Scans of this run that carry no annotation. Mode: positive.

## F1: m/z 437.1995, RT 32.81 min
pico 119.090 intens. 3.11
pico 122.016 intens. 2.70
pico 142.086 intens. 2.76
pico 150.102 intens. 2.87
pico 158.994 intens. 2.93
pico 169.048 intens. 7.03
pico 173.014 intens. 2.76
pico 176.117 intens. 2.76
pico 178.928 intens. 2.81
pico 197.078 intens. 2.93
pico 199.067 intens. 2.87
pico 200.095 intens. 2.58
pico 203.003 intens. 2.64
pico 229.085 intens. 3.16
pico 229.105 intens. 3.40
pico 243.113 intens. 2.70
pico 246.135 intens. 2.87
pico 258.059 intens. 2.87
pico 259.095 intens. 10.43
pico 259.146 intens. 2.81
pico 264.148 intens. 3.46
pico 264.277 intens. 2.64
pico 266.285 intens. 3.81
pico 279.189 intens. 2.64
pico 279.236 intens. 2.87
pico 295.200 intens. 2.64
pico 297.024 intens. 2.76
pico 303.121 intens. 31.42
pico 304.118 intens. 3.93
pico 327.816 intens. 3.05
pico 331.260 intens. 2.76
pico 425.977 intens. 3.05
pico 433.218 intens. 2.76
pico 435.252 intens. 3.93
pico 435.315 intens. 4.63
pico 437.193 intens. 100.00

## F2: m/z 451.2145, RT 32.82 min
pico 96.023 intens. 6.39
pico 134.107 intens. 7.50
pico 135.046 intens. 6.81
pico 137.103 intens. 6.53
pico 142.086 intens. 7.22
pico 151.142 intens. 7.50
pico 155.178 intens. 6.81
pico 157.121 intens. 9.03
pico 174.044 intens. 6.67
pico 181.086 intens. 7.09
pico 184.068 intens. 6.81
pico 190.048 intens. 6.95
pico 198.047 intens. 7.09
pico 203.139 intens. 6.95
pico 211.140 intens. 7.09
pico 224.905 intens. 11.66
pico 226.132 intens. 8.20
pico 237.230 intens. 6.95
pico 239.151 intens. 8.75
pico 239.244 intens. 15.00
pico 240.105 intens. 6.53
pico 251.135 intens. 7.78
pico 255.151 intens. 7.64
pico 257.250 intens. 22.50
pico 258.249 intens. 10.83
pico 259.114 intens. 7.64
pico 262.889 intens. 6.81
pico 288.097 intens. 7.09
pico 310.858 intens. 6.81
pico 313.273 intens. 100.00
pico 314.278 intens. 16.25
pico 315.270 intens. 8.61
pico 341.220 intens. 7.22
pico 349.078 intens. 6.53
pico 448.304 intens. 18.05
pico 451.212 intens. 82.23

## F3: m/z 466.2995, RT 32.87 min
pico 96.986 intens. 16.32
pico 121.096 intens. 13.06
pico 135.120 intens. 14.83
pico 139.078 intens. 16.61
pico 149.131 intens. 16.32
pico 150.054 intens. 13.65
pico 163.162 intens. 15.14
pico 167.141 intens. 13.65
pico 173.022 intens. 13.95
pico 177.174 intens. 14.83
pico 181.091 intens. 13.65
pico 184.090 intens. 14.83
pico 195.092 intens. 16.32
pico 195.170 intens. 16.03
pico 205.159 intens. 14.83
pico 207.140 intens. 12.76
pico 218.957 intens. 15.43
pico 226.943 intens. 12.76
pico 227.171 intens. 13.06
pico 237.135 intens. 14.25
pico 248.753 intens. 16.92
pico 253.246 intens. 14.83
pico 277.073 intens. 14.54
pico 292.106 intens. 13.06
pico 294.279 intens. 41.55
pico 309.139 intens. 13.65
pico 319.156 intens. 15.14
pico 325.275 intens. 100.00
pico 326.272 intens. 45.70
pico 327.272 intens. 18.69
pico 337.247 intens. 15.72
pico 374.178 intens. 14.54
pico 385.123 intens. 14.25
pico 390.267 intens. 13.95
pico 439.219 intens. 13.35
pico 449.176 intens. 13.65

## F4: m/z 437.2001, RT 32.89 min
pico 117.068 intens. 8.94
pico 129.103 intens. 9.85
pico 135.076 intens. 9.85
pico 136.081 intens. 8.76
pico 137.061 intens. 9.31
pico 144.027 intens. 18.43
pico 160.048 intens. 11.13
pico 166.040 intens. 10.22
pico 169.069 intens. 9.31
pico 179.072 intens. 14.42
pico 179.903 intens. 9.67
pico 182.196 intens. 8.58
pico 189.003 intens. 9.12
pico 198.129 intens. 10.22
pico 207.128 intens. 9.49
pico 211.114 intens. 9.85
pico 215.181 intens. 15.15
pico 229.082 intens. 13.13
pico 253.106 intens. 11.13
pico 259.095 intens. 10.95
pico 260.088 intens. 8.58
pico 272.988 intens. 8.58
pico 275.253 intens. 9.67
pico 288.026 intens. 9.12
pico 288.134 intens. 9.12
pico 301.845 intens. 8.94
pico 303.119 intens. 62.40
pico 304.129 intens. 25.54
pico 314.832 intens. 9.31
pico 365.129 intens. 8.76
pico 371.172 intens. 10.95
pico 371.237 intens. 8.94
pico 398.746 intens. 8.58
pico 412.163 intens. 10.22
pico 433.247 intens. 14.42
pico 437.195 intens. 100.00

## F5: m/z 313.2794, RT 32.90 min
pico 107.022 intens. 34.57
pico 113.056 intens. 25.32
pico 118.922 intens. 27.15
pico 121.121 intens. 24.69
pico 122.104 intens. 29.64
pico 129.071 intens. 29.64
pico 131.007 intens. 26.54
pico 131.087 intens. 27.15
pico 133.064 intens. 29.00
pico 136.933 intens. 55.57
pico 139.014 intens. 35.18
pico 141.187 intens. 29.00
pico 149.056 intens. 100.00
pico 150.132 intens. 28.39
pico 151.072 intens. 29.00
pico 154.946 intens. 25.32
pico 156.084 intens. 23.46
pico 159.071 intens. 22.84
pico 162.062 intens. 24.07
pico 174.910 intens. 25.93
pico 174.950 intens. 26.54
pico 178.997 intens. 27.15
pico 183.061 intens. 25.93
pico 184.074 intens. 42.60
pico 186.920 intens. 29.00
pico 199.025 intens. 25.93
pico 201.079 intens. 26.54
pico 212.944 intens. 24.69
pico 219.096 intens. 29.00
pico 231.919 intens. 25.32
pico 234.080 intens. 22.84
pico 266.119 intens. 27.15
pico 279.036 intens. 35.18
pico 295.217 intens. 27.78
pico 309.181 intens. 25.93
pico 311.237 intens. 24.69

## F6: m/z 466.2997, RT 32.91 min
pico 108.088 intens. 6.66
pico 123.123 intens. 7.87
pico 124.930 intens. 8.47
pico 131.003 intens. 6.66
pico 135.118 intens. 8.78
pico 138.137 intens. 7.11
pico 139.071 intens. 6.81
pico 144.077 intens. 7.56
pico 149.135 intens. 6.51
pico 150.143 intens. 9.53
pico 151.160 intens. 7.11
pico 179.074 intens. 7.11
pico 184.076 intens. 7.71
pico 198.056 intens. 7.56
pico 205.091 intens. 6.96
pico 208.890 intens. 7.56
pico 233.047 intens. 8.17
pico 239.154 intens. 6.81
pico 251.238 intens. 6.96
pico 258.884 intens. 7.11
pico 259.127 intens. 6.66
pico 274.050 intens. 6.81
pico 275.150 intens. 6.96
pico 277.130 intens. 6.51
pico 294.276 intens. 30.57
pico 301.102 intens. 6.35
pico 309.146 intens. 7.26
pico 315.976 intens. 6.96
pico 325.275 intens. 100.00
pico 326.279 intens. 42.36
pico 327.271 intens. 10.14
pico 329.186 intens. 6.66
pico 371.226 intens. 6.66
pico 383.295 intens. 8.02
pico 385.201 intens. 6.51
pico 393.218 intens. 6.35

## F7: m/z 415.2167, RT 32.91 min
pico 74.068 intens. 4.75
pico 111.991 intens. 3.75
pico 115.053 intens. 4.17
pico 115.975 intens. 4.34
pico 117.070 intens. 10.76
pico 119.086 intens. 100.00
pico 120.089 intens. 23.35
pico 129.055 intens. 4.00
pico 131.001 intens. 3.84
pico 133.061 intens. 4.50
pico 133.081 intens. 4.92
pico 135.079 intens. 27.78
pico 136.085 intens. 4.34
pico 138.975 intens. 4.75
pico 149.998 intens. 4.25
pico 156.059 intens. 3.75
pico 162.946 intens. 10.17
pico 165.055 intens. 4.50
pico 173.012 intens. 4.59
pico 184.073 intens. 4.00
pico 202.095 intens. 4.92
pico 203.082 intens. 4.34
pico 208.091 intens. 4.59
pico 213.961 intens. 4.50
pico 234.902 intens. 3.92
pico 239.084 intens. 4.67
pico 252.152 intens. 4.25
pico 257.213 intens. 3.84
pico 269.157 intens. 4.25
pico 273.109 intens. 4.09
pico 302.187 intens. 3.75
pico 304.910 intens. 4.09
pico 313.109 intens. 4.42
pico 317.130 intens. 4.17
pico 343.202 intens. 5.51

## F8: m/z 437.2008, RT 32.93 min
pico 123.048 intens. 7.85
pico 128.963 intens. 9.52
pico 139.097 intens. 8.68
pico 140.086 intens. 7.85
pico 140.979 intens. 10.02
pico 157.059 intens. 8.01
pico 159.132 intens. 7.51
pico 166.040 intens. 28.05
pico 169.047 intens. 7.18
pico 179.069 intens. 7.34
pico 184.078 intens. 7.18
pico 191.081 intens. 9.52
pico 193.086 intens. 12.85
pico 197.089 intens. 7.85
pico 199.107 intens. 8.85
pico 207.137 intens. 11.19
pico 215.958 intens. 8.35
pico 228.231 intens. 7.34
pico 238.893 intens. 9.35
pico 240.102 intens. 7.85
pico 265.175 intens. 9.01
pico 266.119 intens. 9.01
pico 289.689 intens. 8.35
pico 293.178 intens. 10.52
pico 294.849 intens. 8.18
pico 299.115 intens. 8.51
pico 303.123 intens. 41.75
pico 305.180 intens. 8.68
pico 339.223 intens. 8.01
pico 377.261 intens. 7.51
pico 394.845 intens. 8.18
pico 417.801 intens. 9.35
pico 420.431 intens. 7.68
pico 434.293 intens. 7.34
pico 435.266 intens. 11.85
pico 437.197 intens. 100.00

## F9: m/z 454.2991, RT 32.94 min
pico 124.014 intens. 2.87
pico 125.137 intens. 3.03
pico 128.061 intens. 2.65
pico 137.137 intens. 5.18
pico 139.118 intens. 3.03
pico 144.099 intens. 7.33
pico 145.120 intens. 3.92
pico 158.165 intens. 3.20
pico 197.167 intens. 2.70
pico 215.123 intens. 2.76
pico 216.069 intens. 2.87
pico 239.237 intens. 8.38
pico 256.321 intens. 2.98
pico 257.248 intens. 15.82
pico 258.248 intens. 9.76
pico 264.290 intens. 2.70
pico 267.757 intens. 2.76
pico 276.260 intens. 2.76
pico 282.278 intens. 14.83
pico 282.318 intens. 3.03
pico 283.184 intens. 2.92
pico 283.291 intens. 3.36
pico 305.069 intens. 3.03
pico 311.262 intens. 2.65
pico 313.275 intens. 100.00
pico 314.280 intens. 28.78
pico 315.278 intens. 5.51
pico 323.160 intens. 2.92
pico 323.165 intens. 3.31
pico 385.134 intens. 3.53
pico 385.248 intens. 2.98
pico 396.273 intens. 2.65
pico 397.223 intens. 3.14
pico 397.324 intens. 3.31
pico 428.843 intens. 2.70
pico 452.339 intens. 3.14

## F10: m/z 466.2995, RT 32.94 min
pico 121.099 intens. 10.05
pico 129.057 intens. 8.35
pico 135.083 intens. 7.50
pico 153.124 intens. 8.01
pico 155.008 intens. 7.67
pico 172.113 intens. 7.67
pico 173.022 intens. 10.57
pico 179.101 intens. 9.03
pico 184.085 intens. 9.71
pico 193.087 intens. 10.05
pico 193.124 intens. 9.54
pico 198.930 intens. 7.50
pico 206.128 intens. 8.35
pico 218.954 intens. 8.35
pico 221.936 intens. 8.86
pico 233.226 intens. 14.65
pico 240.093 intens. 8.01
pico 245.042 intens. 8.35
pico 250.721 intens. 7.50
pico 265.137 intens. 7.50
pico 267.106 intens. 8.35
pico 271.109 intens. 7.67
pico 292.722 intens. 7.84
pico 294.281 intens. 26.25
pico 295.201 intens. 7.50
pico 309.199 intens. 8.01
pico 313.159 intens. 9.88
pico 325.276 intens. 100.00
pico 326.280 intens. 32.89
pico 327.276 intens. 7.84
pico 331.191 intens. 8.35
pico 336.189 intens. 7.84
pico 337.259 intens. 7.67
pico 378.413 intens. 8.35
pico 463.307 intens. 13.29
pico 466.295 intens. 13.46

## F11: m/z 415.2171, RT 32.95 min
pico 53.988 intens. 4.55
pico 83.089 intens. 3.67
pico 115.054 intens. 5.98
pico 117.029 intens. 3.91
pico 117.070 intens. 4.15
pico 118.077 intens. 3.99
pico 119.086 intens. 100.00
pico 120.032 intens. 4.15
pico 120.091 intens. 18.59
pico 123.118 intens. 3.67
pico 129.053 intens. 4.87
pico 130.074 intens. 3.67
pico 133.065 intens. 7.34
pico 135.083 intens. 22.74
pico 136.085 intens. 5.51
pico 140.960 intens. 3.51
pico 147.121 intens. 4.63
pico 151.069 intens. 3.83
pico 173.098 intens. 4.31
pico 180.004 intens. 4.39
pico 207.026 intens. 4.31
pico 219.128 intens. 4.79
pico 221.149 intens. 3.51
pico 227.025 intens. 3.99
pico 236.982 intens. 3.75
pico 238.144 intens. 4.23
pico 255.157 intens. 3.59
pico 263.153 intens. 3.91
pico 268.151 intens. 4.63
pico 277.067 intens. 4.47
pico 281.126 intens. 3.99
pico 312.205 intens. 3.91
pico 339.211 intens. 3.59
pico 343.174 intens. 4.15
pico 354.347 intens. 3.91
pico 405.157 intens. 3.75

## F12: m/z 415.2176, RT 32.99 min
pico 67.892 intens. 5.44
pico 87.081 intens. 4.45
pico 91.100 intens. 5.24
pico 98.034 intens. 5.04
pico 105.984 intens. 4.64
pico 107.080 intens. 4.84
pico 119.086 intens. 100.00
pico 120.089 intens. 24.01
pico 125.097 intens. 4.74
pico 135.046 intens. 5.24
pico 135.082 intens. 26.20
pico 136.082 intens. 4.74
pico 136.931 intens. 7.31
pico 149.128 intens. 4.45
pico 157.099 intens. 4.94
pico 163.074 intens. 4.45
pico 163.119 intens. 4.64
pico 179.101 intens. 4.54
pico 181.022 intens. 4.45
pico 184.079 intens. 4.84
pico 184.157 intens. 5.44
pico 192.966 intens. 4.84
pico 194.110 intens. 5.73
pico 206.043 intens. 4.94
pico 210.958 intens. 4.54
pico 233.092 intens. 7.01
pico 239.111 intens. 4.45
pico 265.076 intens. 4.94
pico 296.192 intens. 4.74
pico 301.181 intens. 10.57
pico 308.287 intens. 4.94
pico 329.193 intens. 4.54
pico 340.226 intens. 4.74
pico 341.732 intens. 4.84
pico 348.079 intens. 5.73
pico 412.441 intens. 5.24

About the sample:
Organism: Homo sapiens
Acquired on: maXis
Preparation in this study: Sputum collected in liquid nitrogen dewar; extracted with ethyl acetate and methanol; 1 hour HPLC run on maXis QTOF.
Material: sputum
Clinical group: cystic fibrosis
Method: maXis, HPLC 1 hour
Data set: HPLC CF Sputa Ex v St May 2014 maxis
